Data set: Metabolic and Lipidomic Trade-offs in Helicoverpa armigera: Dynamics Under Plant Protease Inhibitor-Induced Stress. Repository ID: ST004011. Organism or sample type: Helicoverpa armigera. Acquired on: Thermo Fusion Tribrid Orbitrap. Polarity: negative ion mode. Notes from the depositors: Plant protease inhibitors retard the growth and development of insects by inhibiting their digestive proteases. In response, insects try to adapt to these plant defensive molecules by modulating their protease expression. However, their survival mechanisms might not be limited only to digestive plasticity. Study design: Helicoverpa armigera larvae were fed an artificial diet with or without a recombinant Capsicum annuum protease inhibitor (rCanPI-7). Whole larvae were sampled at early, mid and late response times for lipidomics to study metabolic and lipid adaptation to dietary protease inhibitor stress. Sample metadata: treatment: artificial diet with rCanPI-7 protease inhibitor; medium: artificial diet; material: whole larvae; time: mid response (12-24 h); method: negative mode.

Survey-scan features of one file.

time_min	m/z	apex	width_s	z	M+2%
2.49	552.2186	2.8e4	18	1	-
2.49	486.3066	2.3e4	28	-	-
2.49	485.3101	1.7e4	34	1	-
2.49	393.2772	1.6e4	18	-	-
2.49	407.3230	1.2e4	14	-	-
2.52	485.2628	6.9e4	32	1	-
2.52	407.2728	4.0e4	12	-	-
2.52	485.2569	2.6e4	23	1	-
2.52	407.2688	2.2e4	16	-	-
2.54	907.5669	2.5e4	20	-	-
2.54	560.3739	2.0e4	16	-	-
2.57	552.3326	9.5e4	25	1	-
2.57	476.3244	2.0e4	12	-	-
2.57	974.5505	1.5e4	23	-	-
2.57	407.3272	9.4e3	12	-	-
2.60	536.2998	2.7e4	14	1	-
2.60	284.2240	2.6e4	16	-	-
2.60	535.3070	1.9e4	28	-	-
2.60	337.2065	1.6e4	21	-	-
2.63	464.2800	4.6e4	25	1	-
2.63	976.5535	4.0e4	32	1	-
2.63	483.2749	3.5e4	14	-	-
2.63	537.2524	1.1e4	28	-	-
2.66	1131.5899	5.6e4	27	1	23
2.66	1199.5769	1.8e4	16	-	-
2.66	585.3062	1.7e4	27	-	-
2.66	1062.6034	1.5e4	21	-	-
2.69	343.2861	4.4e4	14	1	-
2.69	560.2445	3.8e4	34	1	-
2.69	1043.5373	3.1e4	20	1	-
2.69	857.5732	1.7e4	16	1	-
2.69	417.2865	1.7e4	18	1	-
2.69	1021.5557	1.3e4	21	1	-
2.69	591.3518	1.0e4	30	-	-
2.69	1193.5603	9.7e3	27	-	-
2.69	1053.5738	9.3e3	20	1	-
2.72	475.2825	9.1e4	34	-	-
2.72	606.2378	5.3e4	39	1	-
2.72	506.2904	2.6e4	14	1	-
2.72	628.2290	2.5e4	23	1	-
2.72	762.2783	2.5e4	27	1	-
2.72	690.2782	2.5e4	23	-	-
2.72	716.2818	2.0e4	28	1	-
2.72	590.2728	1.7e4	25	1	-
2.72	574.2571	1.7e4	39	1	-
2.72	365.2315	1.6e4	18	-	-
2.72	1111.5240	1.5e4	18	1	-
2.72	596.2395	1.3e4	18	-	-
2.72	536.2359	1.1e4	23	-	-
2.72	658.2473	1.1e4	21	-	-
2.75	674.2256	4.0e4	21	1	-
2.75	534.2378	3.9e4	23	-	-
2.75	543.2670	3.9e4	25	-	-
2.75	623.3223	3.4e4	27	1	-
2.75	622.2908	3.0e4	23	1	-
2.75	611.2552	2.4e4	21	-	-
2.75	590.3167	1.7e4	36	1	-
2.75	453.3235	1.7e4	32	-	-
2.75	485.3163	1.5e4	30	-	-
2.75	837.2860	1.3e4	21	-	-
2.75	784.2691	1.3e4	21	-	-
2.75	898.2525	1.1e4	23	-	-
2.75	485.2450	1.0e4	20	-	-
2.75	738.2006	1.0e4	16	-	-
2.75	664.2277	9.9e3	14	-	-
2.78	395.2921	7.2e4	16	1	13
2.78	608.3280	6.4e4	28	1	-
2.78	622.3431	4.3e4	34	-	-
2.78	742.2131	2.6e4	21	-	-
2.78	665.2944	2.1e4	25	1	-
2.78	620.3391	1.8e4	30	1	-
2.78	696.2164	1.7e4	20	-	-
2.78	764.2040	1.1e4	20	-	-
2.81	768.2949	7.8e4	20	1	8
2.81	604.3322	5.3e4	23	1	-
2.81	611.3269	4.9e4	27	1	-
2.81	520.3046	3.6e4	18	1	-
2.81	590.3479	3.4e4	27	-	-
2.81	816.2175	2.6e4	16	1	-
2.81	602.2254	2.2e4	23	-	-
2.81	629.3157	2.1e4	11	-	-
2.81	733.4186	2.1e4	16	1	-
2.81	551.2997	2.1e4	12	-	-
2.81	670.2136	1.8e4	18	-	-
2.81	830.2657	1.7e4	23	1	-
2.81	884.2053	1.4e4	18	-	-
2.81	270.7794	1.2e4	40	-	-
2.81	878.1875	1.2e4	16	-	-
2.81	381.3019	1.1e4	36	-	-
2.81	604.2222	1.0e4	12	-	-
2.81	686.3963	1.0e4	39	-	-
2.81	781.5195	9.6e3	14	-	-
2.81	404.2576	9.5e3	18	-	-
2.81	553.2977	9.3e3	7	-	-
2.84	553.2712	8.9e4	21	1	7
2.84	748.2295	5.1e4	18	1	-
2.84	836.2822	3.5e4	18	-	-
2.84	395.1537	2.4e4	16	-	-
2.84	407.1882	2.1e4	16	1	-
2.84	904.2698	1.8e4	18	1	-
2.84	810.2005	1.7e4	18	1	-
2.84	658.3280	1.4e4	37	1	-
2.84	396.1617	1.3e4	20	-	-
2.84	758.2661	1.2e4	21	-	-
2.84	561.2586	1.2e4	21	-	-
2.84	972.2568	1.1e4	14	-	-
2.84	689.2463	9.8e3	30	-	-
2.84	634.3539	9.7e3	27	-	-
2.87	812.5615	5.1e4	9	1	20
2.87	440.1515	3.6e4	20	1	-
2.87	621.2583	2.4e4	27	1	-
2.87	623.3472	1.8e4	21	-	-
2.87	381.2321	1.7e4	21	-	-
2.87	542.2521	1.1e4	27	-	-
2.87	434.2533	9.6e3	16	-	-
2.90	362.2472	5.3e4	18	1	33
2.90	424.1563	3.5e4	20	1	-
2.90	374.3279	3.5e4	16	-	-
2.90	502.2953	1.0e4	32	-	-
2.93	578.3469	1.6e4	14	-	-
2.96	971.6122	6.6e4	14	1	17
2.96	1059.6648	4.9e4	12	1	22
2.96	540.3563	4.0e4	14	-	-
2.96	1039.6000	2.7e4	12	1	-
2.96	1127.6522	2.1e4	12	1	-
2.96	760.2679	1.9e4	18	-	-
2.96	592.3041	1.6e4	14	1	-
2.99	1035.6647	8.3e4	12	1	14
2.99	480.3101	7.8e4	14	1	-
2.99	812.2817	5.9e4	18	1	12
2.99	670.2899	4.6e4	14	1	-
2.99	738.2776	4.5e4	14	1	-
2.99	598.2903	4.1e4	14	1	33
2.99	1103.6517	4.1e4	12	1	18
2.99	666.2781	3.6e4	16	1	32
2.99	624.2930	3.0e4	14	-	-
2.99	1171.6392	2.9e4	12	1	-
2.99	1107.5881	2.1e4	14	1	-
2.99	541.3092	2.0e4	12	-	-
2.99	828.2558	1.5e4	16	-	-
2.99	660.2917	1.3e4	14	-	-
2.99	802.2532	1.3e4	16	-	-
2.99	980.6164	1.2e4	11	1	-
2.99	1195.6393	1.2e4	11	1	-
2.99	1175.5738	1.1e4	14	1	-
2.99	1017.6170	1.0e4	12	1	-
2.99	640.4526	9.3e3	47	-	-
3.02	540.3132	8.3e4	9	1	-
3.02	530.3027	7.7e4	14	1	31
3.02	540.3079	6.6e4	12	1	-
3.02	880.2693	3.1e4	18	1	-
3.02	806.2649	3.1e4	14	1	-
3.02	692.2805	2.7e4	18	-	-
3.02	540.3008	2.3e4	12	-	-
3.02	734.2655	2.2e4	16	-	-
3.02	948.2564	1.8e4	16	-	-
3.02	540.3635	1.7e4	16	-	-
3.02	654.3114	1.3e4	14	1	-
3.02	507.3152	1.2e4	31	-	-
3.05	874.2523	2.0e4	16	-	-
3.05	942.2391	1.1e4	16	1	-
3.05	822.2372	1.1e4	16	-	-
3.05	870.2403	9.9e3	14	-	-
3.05	640.3482	9.8e3	34	-	-
3.05	1016.2441	9.6e3	12	-	-
3.08	387.1149	2.4e4	34	-	-
3.08	360.7151	1.9e4	35	-	-
3.08	409.2365	1.7e4	32	-	-
3.08	947.6137	1.6e4	16	-	-
3.08	902.6253	1.6e4	19	1	-
3.08	383.2747	1.4e4	14	-	-
3.08	402.2688	1.3e4	14	-	-
3.08	306.9194	1.0e4	28	-	-
3.11	878.6253	2.7e4	12	1	-
3.11	946.6131	1.6e4	12	-	-
3.11	588.8982	1.4e4	16	-	-
3.11	874.5476	1.3e4	34	1	-
3.11	503.2405	1.3e4	16	-	-
3.11	1014.5996	1.2e4	7	1	-
3.11	425.2586	1.1e4	11	-	-
3.14	384.9354	4.7e4	16	-	-
3.14	452.9233	4.4e4	14	-	-
3.14	255.2332	3.2e4	17	1	-
3.14	446.9065	3.1e4	27	-	-
3.14	619.4224	2.8e4	31	1	-
3.14	545.2761	2.5e4	18	-	-
3.14	242.9438	2.0e4	32	-	-
3.14	328.0986	1.8e4	11	-	-
3.14	860.5787	1.6e4	11	1	-
3.14	468.2695	1.5e4	11	-	-
3.14	717.2129	1.4e4	9	-	-
3.14	299.0955	1.4e4	11	-	-
3.14	529.2815	1.3e4	15	-	-
3.14	468.8971	1.3e4	11	-	-
3.14	669.4021	1.3e4	16	-	-
3.14	577.2259	1.2e4	9	-	-
3.14	791.2169	1.2e4	7	-	-
3.14	374.9070	1.1e4	9	-	-
3.14	671.2162	1.0e4	7	-	-
3.14	859.2052	1.0e4	7	-	-
3.14	440.8892	9.8e3	27	-	-
3.14	400.9094	9.7e3	28	-	-
3.17	587.2546	7.0e4	9	1	10
3.17	444.3335	6.5e4	11	1	-
3.17	316.9481	6.1e4	27	-	-
3.17	378.9189	4.6e4	27	-	-
3.17	655.2423	4.2e4	9	1	-
3.17	248.9607	4.1e4	25	-	-
3.17	441.2505	3.0e4	9	-	-
3.17	310.9313	2.8e4	30	-	-
3.17	520.9106	2.7e4	12	-	-
3.17	514.8937	2.7e4	12	-	-
3.17	581.2374	2.5e4	9	1	-
3.17	649.2255	2.4e4	9	-	-
3.17	723.2299	2.2e4	9	-	-
3.17	513.2501	2.1e4	12	1	-
3.17	639.4495	2.1e4	52	-	-
3.17	394.8915	1.8e4	28	-	-
3.17	767.5918	1.8e4	11	1	-
3.17	419.2689	1.7e4	14	-	-
3.17	603.2287	1.7e4	7	-	-
3.17	582.8816	1.6e4	12	-	-
3.17	610.3373	1.6e4	34	-	-
3.17	260.8740	1.4e4	32	-	-
3.17	509.2381	1.4e4	12	-	-
3.17	442.8945	1.4e4	9	-	-
3.17	528.2151	1.2e4	12	-	-
3.17	362.9413	1.2e4	25	-	-
3.17	535.2407	1.2e4	9	-	-
3.17	512.3213	1.2e4	9	-	-
3.17	536.8851	1.1e4	12	-	-
3.17	785.2000	1.1e4	11	-	-
3.17	467.2533	1.1e4	7	-	-
3.17	421.2811	9.7e3	13	-	-
3.20	347.1718	6.9e4	9	1	-
3.20	445.2602	3.3e4	20	1	-
3.20	397.2600	2.5e4	13	-	-
3.20	387.2307	2.4e4	11	-	-
3.20	301.1664	1.0e4	11	-	-
3.23	906.2856	2.8e4	6	-	-
3.23	972.6304	2.2e4	9	-	-
3.23	786.2847	1.7e4	41	-	-
3.23	626.3033	1.3e4	45	-	-
3.23	780.2661	1.1e4	34	-	-
3.28	997.6297	2.8e4	11	-	-
3.28	1129.6695	2.8e4	17	1	-
3.28	718.2971	2.5e4	43	-	-
3.28	704.3287	2.1e4	43	-	-
3.28	618.3215	2.1e4	22	-	-
3.28	680.3271	2.0e4	34	1	-
3.28	1085.6802	1.6e4	9	1	-
3.28	540.3568	1.6e4	17	-	-
3.28	383.3084	1.5e4	18	-	-
3.28	1065.6177	1.1e4	11	-	-
3.28	748.3149	1.1e4	43	-	-
3.29	696.3064	7.2e4	24	1	-
3.29	566.3159	6.6e4	17	1	-
3.29	904.6423	6.6e4	13	1	18
3.29	567.3212	6.1e4	15	-	-
3.29	650.3095	4.3e4	22	-	-
3.29	380.2816	2.8e4	17	-	-
3.29	583.3376	2.3e4	34	-	-
3.29	1041.6169	1.8e4	22	1	-
3.29	478.2565	1.6e4	17	-	-
3.29	618.3083	1.4e4	27	-	-
3.29	1109.6054	1.1e4	25	-	-
3.29	714.2786	1.1e4	31	-	-
3.29	624.4578	9.6e3	59	-	-
3.32	619.3211	5.5e4	24	1	-
3.32	862.5956	4.1e4	11	1	19
3.32	567.3736	3.6e4	13	-	-
3.32	478.3278	3.3e4	17	1	-
3.32	931.5830	1.8e4	13	1	-
3.32	671.4187	1.2e4	20	1	-
3.32	610.3757	1.2e4	18	-	-
3.32	478.2482	1.0e4	6	-	-
3.35	590.3231	5.6e4	13	1	-
3.35	566.3982	2.8e4	9	-	-
3.35	479.3160	2.6e4	6	-	-
3.35	712.2783	1.4e4	38	-	-
3.35	1057.6041	1.2e4	29	-	-
3.35	574.3261	1.1e4	11	-	-
3.35	615.3538	1.1e4	15	-	-
3.35	1129.6024	1.1e4	27	1	-
3.35	1145.6570	1.0e4	13	1	46
3.35	711.2706	9.9e3	36	-	-
3.35	1197.6572	9.2e3	18	-	-
3.38	566.3086	4.1e4	9	1	-
3.38	478.2697	3.9e4	29	-	-
3.38	478.2642	3.4e4	12	1	-
3.38	478.3337	2.4e4	11	-	-
3.38	1077.6691	1.1e4	17	1	49
3.38	578.2188	1.1e4	34	-	-
3.41	1135.6196	6.1e4	36	1	24
3.41	979.5799	5.9e4	28	1	17
3.41	601.3396	1.2e4	11	-	-
3.44	703.3262	8.8e4	48	-	-
3.44	624.3063	5.0e4	47	-	-
3.44	623.4546	2.3e4	38	-	-
3.44	442.2975	1.8e4	19	1	-
3.44	562.3673	1.7e4	17	-	-
3.44	475.2042	1.6e4	14	-	-
3.44	570.3748	1.5e4	13	-	-
3.44	481.4182	1.5e4	14	-	-
3.44	624.2241	9.4e3	27	-	-
3.47	608.2533	4.2e4	38	1	-
3.47	764.2936	3.5e4	46	1	-
3.47	637.4332	2.6e4	34	-	-
3.47	1047.5675	2.3e4	32	1	-
3.47	1115.5548	1.2e4	35	-	-
3.50	281.2489	8.4e4	24	1	-
3.50	538.3370	1.6e4	16	-	-
3.50	424.3435	1.1e4	14	-	-
3.50	333.2209	1.1e4	25	-	-
3.53	888.6104	7.8e4	18	1	16
3.53	930.6573	7.0e4	18	1	24
3.53	325.2753	6.5e4	19	1	-
3.53	676.2406	3.7e4	39	-	-
3.53	409.3239	2.9e4	19	-	-
3.53	565.3393	2.8e4	12	-	-
3.53	832.2812	2.6e4	47	1	-
3.53	327.2547	1.7e4	18	-	-
3.53	488.3600	1.6e4	16	-	-
3.53	428.2843	1.1e4	21	-	-
3.56	545.2832	8.9e4	23	-	-
3.56	480.3078	6.3e4	11	1	-
3.56	613.2702	5.1e4	21	-	-
3.56	445.2843	3.3e4	14	1	-
3.56	910.5922	3.3e4	18	1	-
3.56	998.6449	2.7e4	18	-	-
3.56	819.6229	2.2e4	16	1	-
3.56	681.2584	2.1e4	33	-	-
3.56	1066.6320	2.0e4	12	-	-
3.56	521.3352	2.0e4	14	-	-
3.56	467.2661	1.9e4	19	1	-
3.56	978.5798	1.9e4	18	-	-
3.56	554.2313	1.8e4	12	-	-
3.56	638.4359	1.4e4	39	-	-
3.56	607.2541	1.4e4	18	-	-
3.56	539.2660	1.4e4	21	-	-
3.56	1134.6199	1.3e4	16	-	-
3.56	472.3041	1.3e4	16	-	-
3.56	538.2507	1.2e4	41	-	-
3.56	494.2852	1.2e4	16	-	-
3.56	1046.5681	1.1e4	16	-	-
3.56	749.2456	1.1e4	35	-	-
3.56	684.2626	1.0e4	34	-	-
3.56	428.3025	9.5e3	16	-	-
3.56	493.2696	9.4e3	14	-	-
3.59	300.2630	2.2e4	23	-	-
3.59	606.3248	9.9e3	11	-	-
3.59	740.1763	9.6e3	30	-	-
3.59	651.3259	9.6e3	28	-	-
3.62	409.3211	1.9e4	14	-	-
3.65	473.2835	2.9e4	32	1	-
3.65	962.5776	2.4e4	16	1	25
3.65	562.2582	2.2e4	34	-	-
3.65	576.2722	1.5e4	30	-	-
3.65	804.2054	1.1e4	23	-	-
3.65	813.2193	1.1e4	30	-	-
3.65	660.2626	9.3e3	37	-	-
3.68	537.3294	2.1e4	18	-	-
3.68	625.3106	1.6e4	45	-	-
3.68	598.2554	1.2e4	39	-	-
3.68	592.2761	9.5e3	39	-	-
3.71	342.2653	3.8e4	16	1	-
3.71	536.2535	3.7e4	41	-	-
3.71	686.3074	1.1e4	43	-	-
3.71	479.3184	9.6e3	12	-	-
3.73	459.2968	2.9e4	18	1	-
3.73	669.4017	1.7e4	19	1	-
3.73	698.2318	1.6e4	37	-	-
3.73	660.3509	1.5e4	16	-	-
3.73	563.2736	1.4e4	35	1	-
3.73	625.3367	1.4e4	30	-	-
3.73	754.2942	1.0e4	48	-	-
3.76	374.2915	3.3e4	16	1	-
3.76	504.3100	2.4e4	16	1	-
3.76	630.2441	2.1e4	39	-	-
3.76	460.3803	1.0e4	19	-	-
3.79	717.4230	6.1e4	16	1	-
3.79	692.2937	3.4e4	44	1	-
3.79	760.2814	2.2e4	41	-	-
3.79	900.2683	1.9e4	41	-	-
3.79	479.2772	1.2e4	9	-	-
3.79	854.2719	1.1e4	37	-	-
3.79	808.2037	1.1e4	48	-	-
3.82	368.2808	8.2e4	28	1	-
3.82	358.2521	6.7e4	14	1	38
3.82	750.2449	6.4e4	30	1	13
3.82	838.2973	5.7e4	42	1	12
3.82	906.2848	3.5e4	34	1	-
3.82	671.4174	3.1e4	16	1	-
3.82	744.2283	2.5e4	39	1	-
3.82	672.2283	2.3e4	37	1	38
3.82	974.2717	2.3e4	35	1	-
3.82	364.2627	2.0e4	16	-	-
3.82	504.4063	1.5e4	14	1	-
3.82	740.2163	1.5e4	25	1	44
3.82	426.1720	1.4e4	16	-	-
